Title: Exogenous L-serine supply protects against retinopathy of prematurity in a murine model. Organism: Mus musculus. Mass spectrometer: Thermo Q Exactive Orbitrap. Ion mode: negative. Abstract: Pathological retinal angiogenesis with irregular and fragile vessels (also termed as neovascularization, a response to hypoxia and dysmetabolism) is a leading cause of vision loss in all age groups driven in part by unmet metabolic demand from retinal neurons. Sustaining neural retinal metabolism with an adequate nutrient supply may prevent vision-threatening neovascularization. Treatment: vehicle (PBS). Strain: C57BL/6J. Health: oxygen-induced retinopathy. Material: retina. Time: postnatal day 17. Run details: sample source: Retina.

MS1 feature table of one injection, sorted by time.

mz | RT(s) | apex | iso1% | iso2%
78.3831 | 167 | 6.9e4 | - | -
89.1186 | 167 | 6.4e4 | - | -
127.0499 | 167 | 6.2e4 | - | -
82.7748 | 167 | 6.2e4 | - | -
68.4088 | 167 | 6.1e4 | - | -
87.2976 | 167 | 5.9e4 | - | -
157.3163 | 167 | 5.8e4 | - | -
69.0347 | 167 | 5.7e4 | - | -
79.0289 | 167 | 5.7e4 | - | -
100.6817 | 167 | 5.3e4 | - | -
78.4159 | 167 | 5.0e4 | - | -
121.9771 | 167 | 4.7e4 | - | -
67.0307 | 167 | 4.6e4 | - | -
88.4878 | 167 | 4.4e4 | - | -
82.5680 | 167 | 4.4e4 | - | -
134.0458 | 167 | 4.1e4 | - | -
69.9165 | 168 | 9.7e4 | - | -
629.2485 | 168 | 9.3e4 | - | -
95.9492 | 168 | 9.1e4 | - | -
906.1111 | 168 | 9.0e4 | - | -
90.5219 | 168 | 8.9e4 | - | -
115.5780 | 168 | 8.6e4 | - | -
353.9556 | 168 | 8.5e4 | - | -
69.8916 | 168 | 8.5e4 | - | -
115.5774 | 168 | 8.4e4 | - | -
88.4291 | 168 | 8.4e4 | - | -
187.2155 | 168 | 8.3e4 | - | -
91.7168 | 168 | 8.2e4 | - | -
226.5318 | 168 | 7.7e4 | - | -
69.8909 | 168 | 7.2e4 | - | -
78.3542 | 168 | 6.9e4 | - | -
67.6380 | 168 | 6.8e4 | - | -
79.9516 | 168 | 6.7e4 | - | -
95.1919 | 168 | 6.4e4 | - | -
84.7051 | 168 | 6.3e4 | - | -
183.1736 | 168 | 6.2e4 | - | -
85.7497 | 168 | 6.0e4 | - | -
81.5469 | 168 | 5.9e4 | - | -
87.7474 | 168 | 5.7e4 | - | -
83.8189 | 168 | 5.3e4 | - | -
331.2631 | 170 | 1.0e5 | - | -
84.7068 | 170 | 8.0e4 | - | -
165.0207 | 170 | 7.8e4 | - | -
304.1574 | 170 | 7.7e4 | - | -
78.3536 | 170 | 7.1e4 | - | -
241.2163 | 170 | 7.1e4 | - | -
402.2058 | 170 | 6.4e4 | - | -
134.0407 | 170 | 6.1e4 | - | -
115.5223 | 170 | 5.9e4 | - | -
86.1878 | 170 | 5.8e4 | - | -
84.4550 | 170 | 5.8e4 | - | -
100.6794 | 170 | 5.2e4 | - | -
329.0459 | 172 | 1.0e5 | - | -
196.0615 | 172 | 8.8e4 | - | -
429.2166 | 172 | 8.6e4 | - | -
329.2477 | 172 | 8.2e4 | - | -
870.5847 | 172 | 7.9e4 | - | -
403.2010 | 172 | 6.2e4 | - | -
218.1036 | 172 | 6.0e4 | - | -
157.3145 | 172 | 5.4e4 | - | -
154.9410 | 174 | 9.8e4 | - | -
277.1436 | 174 | 7.7e4 | - | -
143.0349 | 174 | 7.3e4 | - | -
108.0320 | 174 | 5.7e4 | - | -
188.0929 | 174 | 5.6e4 | - | -
215.0674 | 174 | 4.4e4 | - | -
223.0725 | 174 | 4.2e4 | - | -
213.1849 | 175 | 1.0e5 | - | -
223.1692 | 175 | 9.1e4 | - | -
842.5541 | 175 | 8.9e4 | 62 | -
225.1847 | 175 | 8.6e4 | - | -
281.0558 | 175 | 8.6e4 | - | -
281.2254 | 175 | 6.7e4 | - | -
219.1742 | 175 | 5.9e4 | - | -
130.9298 | 175 | 5.2e4 | - | -
251.0949 | 175 | 4.0e4 | - | -
119.9933 | 177 | 6.8e4 | - | -
105.9346 | 177 | 5.8e4 | - | -
239.1277 | 177 | 5.5e4 | - | -
359.0826 | 177 | 5.4e4 | - | -
203.8677 | 177 | 5.2e4 | - | -
766.5208 | 177 | 5.2e4 | - | -
269.2110 | 177 | 5.0e4 | - | -
205.8658 | 177 | 4.7e4 | - | -
163.1114 | 177 | 4.6e4 | - | -
818.5540 | 177 | 4.5e4 | - | -
868.5617 | 177 | 2.3e4 | - | -
307.1539 | 177 | 2.2e4 | - | -
125.8978 | 179 | 4.9e4 | - | -
295.1539 | 179 | 4.7e4 | - | -
151.0386 | 179 | 4.3e4 | - | -
226.1801 | 179 | 3.4e4 | - | -
207.1377 | 179 | 3.4e4 | - | -
160.0246 | 179 | 2.9e4 | - | -
208.9260 | 179 | 2.7e4 | - | -
215.1640 | 179 | 2.6e4 | - | -
319.1539 | 179 | 2.4e4 | - | -
85.9983 | 179 | 2.2e4 | - | -
197.1534 | 180 | 5.3e4 | - | -
793.5413 | 180 | 4.7e4 | - | -
257.1146 | 180 | 3.3e4 | - | -
253.1104 | 180 | 2.4e4 | - | -
100.0391 | 180 | 2.3e4 | - | -
148.0695 | 180 | 2.1e4 | - | -
141.0655 | 180 | 2.0e4 | - | -
190.0801 | 180 | 2.0e4 | - | -
225.1232 | 182 | 9.6e4 | - | -
208.0999 | 182 | 5.3e4 | - | -
134.8633 | 182 | 5.3e4 | - | -
269.9665 | 182 | 5.1e4 | - | -
748.5264 | 182 | 4.7e4 | - | -
201.0213 | 182 | 4.5e4 | - | -
241.0709 | 182 | 4.0e4 | - | -
172.0696 | 182 | 3.6e4 | - | -
77.9684 | 182 | 3.0e4 | - | -
176.0928 | 182 | 2.7e4 | - | -
249.0883 | 182 | 2.0e4 | - | -
810.5271 | 182 | 2.0e4 | - | -
112.0502 | 182 | 1.7e4 | - | -
132.8664 | 184 | 1.0e5 | - | -
183.0662 | 184 | 9.8e4 | - | -
821.5729 | 184 | 9.5e4 | - | -
165.0767 | 184 | 8.8e4 | - | -
160.0614 | 184 | 7.5e4 | - | -
225.7945 | 184 | 5.8e4 | - | -
84.0272 | 184 | 5.0e4 | - | -
263.0463 | 184 | 3.9e4 | - | -
134.8647 | 184 | 3.5e4 | - | -
139.0499 | 184 | 3.3e4 | - | -
138.0182 | 184 | 3.0e4 | - | -
240.0879 | 184 | 3.0e4 | - | -
187.1326 | 184 | 2.9e4 | - | -
269.1145 | 184 | 2.9e4 | - | -
188.0815 | 184 | 2.6e4 | - | -
253.0831 | 184 | 2.2e4 | - | -
203.0561 | 184 | 2.2e4 | - | -
186.0407 | 184 | 1.8e4 | - | -
99.0551 | 184 | 1.4e4 | - | -
105.0319 | 184 | 1.4e4 | - | -
223.7971 | 185 | 1.1e5 | - | -
261.0480 | 185 | 9.8e4 | - | -
221.7992 | 185 | 9.4e4 | - | -
117.0193 | 185 | 8.5e4 | - | -
203.0924 | 185 | 7.4e4 | - | -
148.0614 | 185 | 6.7e4 | - | -
135.9696 | 185 | 5.8e4 | - | -
99.0010 | 185 | 4.8e4 | - | -
159.0298 | 185 | 4.6e4 | - | -
746.5122 | 185 | 4.5e4 | - | -
788.5217 | 185 | 4.5e4 | - | -
137.0454 | 185 | 4.4e4 | - | -
131.0430 | 185 | 3.4e4 | - | -
169.1220 | 185 | 3.2e4 | - | -
189.1073 | 185 | 3.0e4 | - | -
136.8617 | 185 | 2.8e4 | - | -
214.1085 | 185 | 2.7e4 | - | -
123.0298 | 185 | 2.7e4 | - | -
94.0034 | 185 | 2.6e4 | - | -
75.0075 | 185 | 2.6e4 | - | -
119.0430 | 185 | 2.6e4 | - | -
132.0189 | 185 | 2.6e4 | - | -
269.2475 | 185 | 2.4e4 | - | -
267.0990 | 185 | 2.3e4 | - | -
206.0670 | 185 | 2.1e4 | - | -
299.0252 | 185 | 2.0e4 | - | -
244.1192 | 185 | 2.0e4 | - | -
83.0100 | 185 | 1.7e4 | - | -
178.0971 | 185 | 1.5e4 | - | -
794.5535 | 187 | 1.0e5 | 46 | -
146.0345 | 187 | 9.3e4 | - | -
188.1570 | 187 | 8.9e4 | - | -
86.0235 | 187 | 7.2e4 | - | -
93.0082 | 187 | 7.0e4 | - | -
151.0610 | 187 | 7.0e4 | - | -
200.0563 | 187 | 6.2e4 | - | -
147.0298 | 187 | 5.6e4 | - | -
153.0176 | 187 | 5.4e4 | - | -
189.1095 | 187 | 5.3e4 | - | -
98.0347 | 187 | 4.9e4 | - | -
107.0549 | 187 | 4.7e4 | - | -
193.0716 | 187 | 4.5e4 | - | -
187.0805 | 187 | 4.3e4 | - | -
188.0622 | 187 | 4.1e4 | - | -
236.0101 | 187 | 4.1e4 | - | -
117.0444 | 187 | 3.8e4 | - | -
122.0539 | 187 | 3.3e4 | - | -
217.0831 | 187 | 3.2e4 | - | -
112.0391 | 187 | 3.1e4 | - | -
84.0442 | 187 | 3.0e4 | - | -
722.5119 | 187 | 2.9e4 | - | -
464.3132 | 187 | 2.7e4 | - | -
222.0774 | 187 | 2.7e4 | - | -
128.9661 | 187 | 2.7e4 | - | -
149.0706 | 187 | 2.5e4 | - | -
254.1147 | 187 | 2.5e4 | - | -
168.0764 | 187 | 2.5e4 | - | -
135.0186 | 187 | 2.3e4 | - | -
176.0645 | 187 | 2.3e4 | - | -
173.0648 | 187 | 2.1e4 | - | -
246.0985 | 187 | 1.9e4 | - | -
